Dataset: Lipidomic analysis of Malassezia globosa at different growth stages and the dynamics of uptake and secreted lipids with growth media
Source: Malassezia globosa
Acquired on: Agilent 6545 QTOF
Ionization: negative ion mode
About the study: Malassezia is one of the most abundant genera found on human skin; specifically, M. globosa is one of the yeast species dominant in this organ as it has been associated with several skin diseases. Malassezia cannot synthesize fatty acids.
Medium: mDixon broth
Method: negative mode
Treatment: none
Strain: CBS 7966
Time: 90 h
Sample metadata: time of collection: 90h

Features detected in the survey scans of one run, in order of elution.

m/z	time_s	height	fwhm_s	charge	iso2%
414.311	1366	1.7e3	5	-	-
128.999	1366	1.6e3	17	-	-
529.321	1366	9.8e2	15	-	-
461.330	1367	2.0e3	9	-	-
995.880	1367	1.4e3	6	-	-
104.001	1367	9.9e2	9	-	-
128.001	1367	1.5e3	3	-	-
204.017	1367	1.6e3	12	-	-
204.056	1367	9.6e2	4	-	-
532.317	1368	1.2e3	3	-	-
156.015	1368	1.7e3	2	-	-
454.292	1368	1.4e3	9	-	-
203.016	1368	1.3e3	14	-	-
157.012	1368	1.7e3	4	-	-
255.234	1368	9.4e2	1	-	-
558.318	1368	8.6e2	5	-	-
129.020	1369	1.5e3	2	-	-
490.315	1369	1.1e3	4	-	-
134.894	1371	1.9e3	3	-	-
190.019	1371	1.2e3	4	-	-
309.175	1371	8.7e2	7	-	-
191.016	1372	1.4e3	3	-	-
161.005	1373	1.4e3	6	-	-
415.315	1373	1.6e3	5	-	-
165.001	1373	8.9e2	3	-	-
118.997	1374	1.3e3	12	-	-
415.307	1375	1.6e3	7	-	-
255.233	1375	1.1e3	4	-	-
163.003	1375	9.4e2	12	-	-
1681.388	1376	1.0e3	5	1	-
756.628	1376	1.2e3	33	1	-
321.212	1376	8.6e2	6	-	-
1789.388	1377	1.5e3	5	-	-
371.067	1377	9.1e2	6	-	-
162.007	1377	8.6e2	11	-	-
1675.391	1378	1.9e3	5	1	-
1680.393	1378	1.7e3	5	-	-
298.048	1378	8.8e2	1	-	-
297.048	1378	1.4e3	4	-	-
559.315	1378	1.3e3	19	-	-
